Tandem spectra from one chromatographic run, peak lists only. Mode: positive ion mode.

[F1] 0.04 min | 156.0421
LARGE (over 20%): 72.9378,113.9640,131.9743,156.0423. MEDIUM (5 to 20%): 74.0971,90.9482,130.0629. SMALL (up to 5%): 73.9384,108.9589,114.9657,132.9586,132.9764,152.1109.

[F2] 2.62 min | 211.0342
LARGE (over 20%): 211.0344. MEDIUM (5 to 20%): 67.0022,105.0704,109.1330,137.0600,151.0399,151.1123,169.1007,175.8939.

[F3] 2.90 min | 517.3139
LARGE (over 20%): 517.3174. MEDIUM (5 to 20%): 89.0602,103.0392,140.0687,243.9205,323.0930. SMALL (up to 5%): 111.9412.

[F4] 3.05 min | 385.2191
LARGE (over 20%): 385.2193. MEDIUM (5 to 20%): 110.0715,156.0764. SMALL (up to 5%): 51.9995,68.9796,111.0758,112.0866,117.8883,167.0695,299.8673,338.2447.

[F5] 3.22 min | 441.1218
LARGE (over 20%): 335.0552,349.0727,367.0814. MEDIUM (5 to 20%): 137.0602,291.0658,336.0593,359.1261,368.0827,441.1157. SMALL (up to 5%): 55.9083,81.0706,161.2002,377.1373,424.1812.

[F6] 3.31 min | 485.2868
LARGE (over 20%): 485.2889. MEDIUM (5 to 20%): 110.0715,156.0767,180.1019. SMALL (up to 5%): 89.0631,103.8954,105.1123,110.0250,147.1884,155.0494,201.7987.

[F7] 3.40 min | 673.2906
LARGE (over 20%): 343.1642,344.1730. MEDIUM (5 to 20%): 205.0469,285.1600,345.1765,673.2922. SMALL (up to 5%): 83.0863,113.9136,214.8199,274.1500,475.0164,594.9236,617.4517.

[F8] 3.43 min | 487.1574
LARGE (over 20%): 487.1576. MEDIUM (5 to 20%): 70.0659,368.2029.

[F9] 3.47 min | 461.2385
LARGE (over 20%): 180.1021. MEDIUM (5 to 20%): 157.0612,181.1054. SMALL (up to 5%): 81.0704,83.0864,89.0604,99.0810,109.1017,126.0918,139.0503,145.0574,175.1119,305.1873,443.2802.

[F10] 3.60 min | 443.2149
LARGE (over 20%): 145.0285,177.0548,267.1705. MEDIUM (5 to 20%): 72.0815,250.1443. SMALL (up to 5%): 95.0864,109.1014,137.0601,173.0960,178.0580,279.2102,297.2216,407.2579,425.2674.

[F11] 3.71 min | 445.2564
LARGE (over 20%): 445.2511. MEDIUM (5 to 20%): 81.0707,85.0656,93.0707,95.0861,107.0860,109.1017,121.1014,133.1014,145.1015,185.1323,209.1328,409.2735,427.2860.

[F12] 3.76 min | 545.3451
LARGE (over 20%): 545.3488. MEDIUM (5 to 20%): 232.9446,301.0630,348.7403,356.2681.

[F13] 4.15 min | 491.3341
LARGE (over 20%): 491.3366. MEDIUM (5 to 20%): 95.0861,107.0860. SMALL (up to 5%): 111.0816,119.0148,121.1015,133.1008,159.1180,174.0566,193.8752,201.8884,233.2968,336.6812,423.4255.

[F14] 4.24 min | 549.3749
LARGE (over 20%): 549.3830. MEDIUM (5 to 20%): 129.0067,180.1023,421.2179. SMALL (up to 5%): 60.9626.

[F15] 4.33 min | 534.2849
LARGE (over 20%): 534.2853. MEDIUM (5 to 20%): 362.8995,468.4673,513.8827. SMALL (up to 5%): 98.8588,109.1012,119.0846,159.1175,243.9855,286.2423,484.4546.

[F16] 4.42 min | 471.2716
LARGE (over 20%): 81.0705,95.0860,97.1015,107.0858,109.1015,119.0861,121.1014,133.1011,135.1167,145.1020,159.1167,161.1325,173.1327,431.2800.

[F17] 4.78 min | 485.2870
LARGE (over 20%): 75.0270,77.0228,95.0862,107.0857,121.1013,133.1016,145.1014,147.1172,149.0963,159.1172,173.1326,249.2828,303.7945,467.2749.

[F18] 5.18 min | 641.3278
LARGE (over 20%): 212.0659,224.0658,337.1498. MEDIUM (5 to 20%): 315.1672,349.1507. SMALL (up to 5%): 169.0420,202.0844,213.0701,225.0693,338.1544,355.1588,368.6919,519.3148,641.3260.

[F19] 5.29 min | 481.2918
LARGE (over 20%): 481.2911. MEDIUM (5 to 20%): 75.0270,109.1015,121.1016,124.0427,161.1325,339.2694,463.2988. SMALL (up to 5%): 59.9300,63.9997,81.0705,105.0703,119.0858,211.2114.

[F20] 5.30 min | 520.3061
LARGE (over 20%): 520.3056. SMALL (up to 5%): 68.9190,119.0852,122.0274,133.1003,410.0013.

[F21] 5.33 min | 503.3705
LARGE (over 20%): 56.9969,147.0443,174.1894,280.1023.

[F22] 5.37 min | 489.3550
LARGE (over 20%): 489.3615. SMALL (up to 5%): 109.1018,121.1016,192.8035,309.1176.

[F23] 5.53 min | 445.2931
LARGE (over 20%): 445.2908. MEDIUM (5 to 20%): 93.0705,95.0861,107.0859,109.1016,119.0863,145.1014,149.0962,159.1171,189.1278,255.2109,427.3213. SMALL (up to 5%): 75.0269,81.0707.

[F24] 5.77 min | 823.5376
LARGE (over 20%): 413.2373,431.2458,447.2434,448.2465,449.2578. MEDIUM (5 to 20%): 109.1009,429.2331,430.2351,450.2596,467.2670. SMALL (up to 5%): 360.4206,432.2504,465.2485,471.2621.

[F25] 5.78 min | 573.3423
LARGE (over 20%): 148.0735,202.0841,315.1680,327.1679. MEDIUM (5 to 20%): 146.0577,203.0872,281.1628,316.1706,573.3428. SMALL (up to 5%): 184.0738,269.1635,323.1725,328.1705,448.2571.

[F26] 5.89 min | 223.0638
LARGE (over 20%): 52.0247,78.9823,152.0696,223.0640.

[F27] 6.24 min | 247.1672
LARGE (over 20%): 124.0873. MEDIUM (5 to 20%): 74.9337,148.0875,247.1690. SMALL (up to 5%): 105.0266.

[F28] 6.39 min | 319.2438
LARGE (over 20%): 319.2433. MEDIUM (5 to 20%): 57.0705,93.0705,95.0863,107.0860,209.1310,211.1474,214.2094,259.2568,263.1798,281.9601,287.0710. SMALL (up to 5%): 51.0280.

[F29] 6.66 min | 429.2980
LARGE (over 20%): 429.2951. MEDIUM (5 to 20%): 69.0706,81.0706,95.0860,149.0963,151.0760,187.1490,372.9825,411.3220. SMALL (up to 5%): 104.1248,109.1017,117.9308,145.1010,234.9682.

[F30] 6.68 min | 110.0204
LARGE (over 20%): 67.0550,87.0047. MEDIUM (5 to 20%): 81.0706,88.0049,96.0098,97.0101. SMALL (up to 5%): 55.0552,67.9358,68.9434,69.0707,72.9379,77.9995,86.0071,90.9483.

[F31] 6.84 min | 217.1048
LARGE (over 20%): 217.1045. MEDIUM (5 to 20%): 109.0655,121.1016,147.1170,157.0258,199.1489,212.2225. SMALL (up to 5%): 51.9188.

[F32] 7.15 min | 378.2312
LARGE (over 20%): 337.2056,355.2158. MEDIUM (5 to 20%): 286.9971,328.1015,348.2141,356.2189,373.2254. SMALL (up to 5%): 69.0453,88.1116.

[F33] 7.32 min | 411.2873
LARGE (over 20%): 411.2841. MEDIUM (5 to 20%): 93.8637,95.0859,109.1020,157.1005,171.0650,276.8442,327.2288.

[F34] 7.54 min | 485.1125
LARGE (over 20%): 485.1127. SMALL (up to 5%): 75.9761,200.0936.

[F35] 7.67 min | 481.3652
LARGE (over 20%): 481.3654. MEDIUM (5 to 20%): 191.1040,329.2442. SMALL (up to 5%): 57.9202,139.0715,245.8554,313.2480,397.3057.

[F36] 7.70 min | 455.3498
LARGE (over 20%): 455.3513. MEDIUM (5 to 20%): 141.0733. SMALL (up to 5%): 98.9913,197.0815,366.7832.

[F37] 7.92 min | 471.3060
LARGE (over 20%): 80.9485,471.3071. MEDIUM (5 to 20%): 78.0702,141.0736,149.8246.

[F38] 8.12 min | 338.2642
LARGE (over 20%): 71.0862,83.0861,130.9833,256.2958,338.2648.

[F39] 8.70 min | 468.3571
LARGE (over 20%): 468.3578. MEDIUM (5 to 20%): 57.0706,186.0660,240.9456,248.2627.

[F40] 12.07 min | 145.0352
LARGE (over 20%): 84.9603,121.9665,122.0195. MEDIUM (5 to 20%): 62.9298,97.0081,102.9708,103.9560,120.9812. SMALL (up to 5%): 56.9657,118.9677,134.0125,135.0080,140.0296,145.0355.

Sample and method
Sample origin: Rattus norvegicus
MS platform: Q Exactive
This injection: material: feces; strain: Sprague Dawley; latitude and longitude as deposited: 42.06 N, 87.67 W; method: C18 reverse phase, positive mode, Q Exactive; time: time point 3; sleep: sleep deprivation; extract: methanol-water methanol-water (1:1); treatment: prebiotic diet (GOS and polydextrose)
Data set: ONR Primary - Stool and Plasma
Keywords: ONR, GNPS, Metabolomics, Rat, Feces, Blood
